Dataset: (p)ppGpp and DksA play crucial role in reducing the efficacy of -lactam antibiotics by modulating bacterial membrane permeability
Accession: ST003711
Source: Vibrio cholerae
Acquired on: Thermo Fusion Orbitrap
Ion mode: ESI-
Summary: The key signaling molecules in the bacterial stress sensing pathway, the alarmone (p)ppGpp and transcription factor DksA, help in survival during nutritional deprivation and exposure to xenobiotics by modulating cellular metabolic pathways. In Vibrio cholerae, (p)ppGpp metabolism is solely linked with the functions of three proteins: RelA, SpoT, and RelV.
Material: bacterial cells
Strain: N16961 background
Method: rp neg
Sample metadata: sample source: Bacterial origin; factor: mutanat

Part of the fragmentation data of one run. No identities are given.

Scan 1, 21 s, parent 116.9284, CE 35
# dominant (20-100%)
99.9254, 116.9282
# intermediate (5-20%)
73.0289

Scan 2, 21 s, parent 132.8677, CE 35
# dominant (20-100%)
132.8674
# intermediate (5-20%)
65.0771, 87.0083, 94.9948

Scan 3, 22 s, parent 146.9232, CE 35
# dominant (20-100%)
61.9880

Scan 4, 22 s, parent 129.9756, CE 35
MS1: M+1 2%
# dominant (20-100%)
61.9880

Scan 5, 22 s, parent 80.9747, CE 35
# dominant (20-100%)
72.9612, 75.2663

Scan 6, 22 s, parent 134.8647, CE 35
# dominant (20-100%)
89.0238, 134.8649
# intermediate (5-20%)
94.0573, 124.1649

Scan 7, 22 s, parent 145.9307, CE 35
# dominant (20-100%)
61.9878, 65.0264, 66.0992, 114.1421, 118.9001, 137.0324

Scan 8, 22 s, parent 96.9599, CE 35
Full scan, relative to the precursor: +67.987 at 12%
# dominant (20-100%)
78.9587, 79.9570, 96.9597
# minor (0-5%)
60.9937

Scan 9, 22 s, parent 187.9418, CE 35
# dominant (20-100%)
61.9880, 141.8677, 159.8784
# minor (0-5%)
150.8399

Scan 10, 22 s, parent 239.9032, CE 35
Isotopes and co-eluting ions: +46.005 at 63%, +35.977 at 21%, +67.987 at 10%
# dominant (20-100%)
59.0673, 73.9552, 101.9243, 138.1783, 151.0759

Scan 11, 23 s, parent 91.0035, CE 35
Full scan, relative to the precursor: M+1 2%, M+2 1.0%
# dominant (20-100%)
50.6374, 57.3661, 57.8204, 60.8491, 66.5699, 79.8352, 80.1945, 82.5766, 83.0917, 85.0056, 87.6458

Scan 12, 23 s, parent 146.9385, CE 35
# dominant (20-100%)
61.9880

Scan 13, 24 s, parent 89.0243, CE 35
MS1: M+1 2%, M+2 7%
# dominant (20-100%)
51.5820, 55.2005, 59.2693, 73.3376, 75.4778, 84.8337, 89.0239

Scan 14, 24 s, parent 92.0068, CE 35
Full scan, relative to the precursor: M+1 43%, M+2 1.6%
# dominant (20-100%)
68.0951, 68.9665, 69.9099, 85.0265

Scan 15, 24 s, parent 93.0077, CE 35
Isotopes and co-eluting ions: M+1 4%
# dominant (20-100%)
56.1096, 57.1197, 73.2460, 73.8761, 75.1666, 78.0223, 87.2086

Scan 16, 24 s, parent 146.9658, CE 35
# dominant (20-100%)
61.9880

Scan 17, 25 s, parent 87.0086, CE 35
# dominant (20-100%)
62.8166

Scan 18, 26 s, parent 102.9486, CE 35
# dominant (20-100%)
55.2399, 60.3647, 65.1983, 72.7168

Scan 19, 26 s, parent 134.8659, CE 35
# dominant (20-100%)
89.0239, 134.8648
# intermediate (5-20%)
53.8291, 56.0947, 56.1568, 57.6640, 58.8062, 60.1314, 74.1252, 78.2430, 80.4023, 81.6337, 82.2162, 100.9620, 124.5689

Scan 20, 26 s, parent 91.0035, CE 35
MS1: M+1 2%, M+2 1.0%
# dominant (20-100%)
54.9626, 55.9551, 63.0618, 70.0256, 76.8884

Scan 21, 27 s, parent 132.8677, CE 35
# dominant (20-100%)
132.8674
# intermediate (5-20%)
102.9791, 105.9225, 125.1345

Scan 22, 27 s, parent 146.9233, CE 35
# dominant (20-100%)
61.9880

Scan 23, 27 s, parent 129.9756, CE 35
# dominant (20-100%)
61.9880

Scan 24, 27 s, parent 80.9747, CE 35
# dominant (20-100%)
66.1247

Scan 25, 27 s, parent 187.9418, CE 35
# dominant (20-100%)
61.9880, 141.8677, 159.8787
# intermediate (5-20%)
50.0013, 55.9775, 95.0239, 121.8423, 142.9280
# minor (0-5%)
102.8493

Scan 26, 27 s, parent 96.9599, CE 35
# dominant (20-100%)
78.9588, 79.9570, 96.9598
# minor (0-5%)
70.9581, 84.9033

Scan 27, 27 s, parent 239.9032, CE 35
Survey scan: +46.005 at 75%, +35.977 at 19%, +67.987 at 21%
# dominant (20-100%)
63.2196, 66.7328, 68.2467, 71.7573, 73.3596, 102.2103, 170.1222, 212.5275, 227.2394

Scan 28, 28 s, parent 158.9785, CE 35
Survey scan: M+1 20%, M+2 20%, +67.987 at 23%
# dominant (20-100%)
68.9953, 102.9883, 130.9831
# intermediate (5-20%)
76.0366, 83.9492, 119.9891

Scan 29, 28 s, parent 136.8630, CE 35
# dominant (20-100%)
79.0031, 93.0342, 99.0500, 134.8780, 136.8620

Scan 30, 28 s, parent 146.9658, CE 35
# dominant (20-100%)
61.9880

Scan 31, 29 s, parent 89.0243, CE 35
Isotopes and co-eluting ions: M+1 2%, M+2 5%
# dominant (20-100%)
89.0240
# intermediate (5-20%)
51.8967, 64.0607, 73.0473, 81.0123

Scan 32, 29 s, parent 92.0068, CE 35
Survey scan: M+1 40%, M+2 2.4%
# dominant (20-100%)
53.2271, 53.8752, 53.8866, 54.5489, 69.3213, 72.9930, 73.5267, 76.8639, 80.7538, 84.7723, 86.7868, 87.1927

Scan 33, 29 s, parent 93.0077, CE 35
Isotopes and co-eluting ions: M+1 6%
# dominant (20-100%)
51.4892, 54.1866, 55.7992, 62.5628, 64.0026, 76.0334, 79.6655, 81.3114, 86.8347, 90.1044

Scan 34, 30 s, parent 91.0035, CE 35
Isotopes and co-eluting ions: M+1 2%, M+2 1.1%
# dominant (20-100%)
53.1920, 53.7287, 57.4747, 68.0096, 77.8277, 81.3115

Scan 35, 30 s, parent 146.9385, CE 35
# dominant (20-100%)
61.9881

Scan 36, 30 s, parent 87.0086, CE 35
# dominant (20-100%)
54.4726, 65.5174, 68.3810, 69.8997, 72.5668, 73.6798, 82.4511, 83.5071, 83.5099, 83.8797

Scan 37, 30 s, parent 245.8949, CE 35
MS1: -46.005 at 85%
# dominant (20-100%)
54.9724, 58.0129, 60.9894, 61.9879, 63.0962, 89.9082, 172.1838

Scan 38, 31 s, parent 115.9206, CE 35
# dominant (20-100%)
52.0230, 99.9253, 115.9203

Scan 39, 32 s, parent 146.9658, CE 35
# dominant (20-100%)
61.9881

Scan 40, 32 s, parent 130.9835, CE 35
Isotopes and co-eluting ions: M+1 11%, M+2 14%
# dominant (20-100%)
61.9878, 69.0191, 74.9932, 75.0671, 100.9331, 102.9881

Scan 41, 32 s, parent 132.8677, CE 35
# dominant (20-100%)
78.0814, 115.9202, 129.9973, 132.8673

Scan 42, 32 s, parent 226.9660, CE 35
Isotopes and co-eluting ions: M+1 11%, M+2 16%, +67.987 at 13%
# dominant (20-100%)
102.9883, 130.9832, 158.9781
# intermediate (5-20%)
70.9984, 86.9934, 93.9086, 114.9881

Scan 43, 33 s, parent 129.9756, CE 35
# dominant (20-100%)
61.9880

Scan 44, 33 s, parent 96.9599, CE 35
# dominant (20-100%)
78.9587, 79.9570, 96.9597
# intermediate (5-20%)
61.0810

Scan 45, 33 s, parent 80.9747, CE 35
# dominant (20-100%)
53.9132, 56.6054

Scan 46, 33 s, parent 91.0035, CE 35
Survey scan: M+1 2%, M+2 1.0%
# dominant (20-100%)
51.1981, 52.6057, 60.3794, 63.8088, 69.1902, 70.2477, 78.6001

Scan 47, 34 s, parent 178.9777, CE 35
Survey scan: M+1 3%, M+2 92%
# dominant (20-100%)
64.0536, 65.9389, 70.9696, 71.0310, 81.0566, 90.9976, 93.0944, 110.8956, 134.9874, 172.0709

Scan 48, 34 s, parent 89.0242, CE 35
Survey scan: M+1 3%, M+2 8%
# dominant (20-100%)
55.2761, 58.4000, 65.5337, 89.0238

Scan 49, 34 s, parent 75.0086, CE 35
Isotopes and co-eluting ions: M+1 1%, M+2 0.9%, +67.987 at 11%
# dominant (20-100%)
75.0084
# intermediate (5-20%)
50.1726, 59.8395, 67.2304

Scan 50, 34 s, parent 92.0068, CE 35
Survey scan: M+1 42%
# dominant (20-100%)
51.5856, 53.6287, 56.4866, 65.9636, 80.1744, 89.5615, 90.0944

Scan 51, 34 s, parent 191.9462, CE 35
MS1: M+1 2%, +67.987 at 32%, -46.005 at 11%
# dominant (20-100%)
56.9064, 61.9879, 70.0775, 151.8269, 153.1669, 155.9454, 183.0409
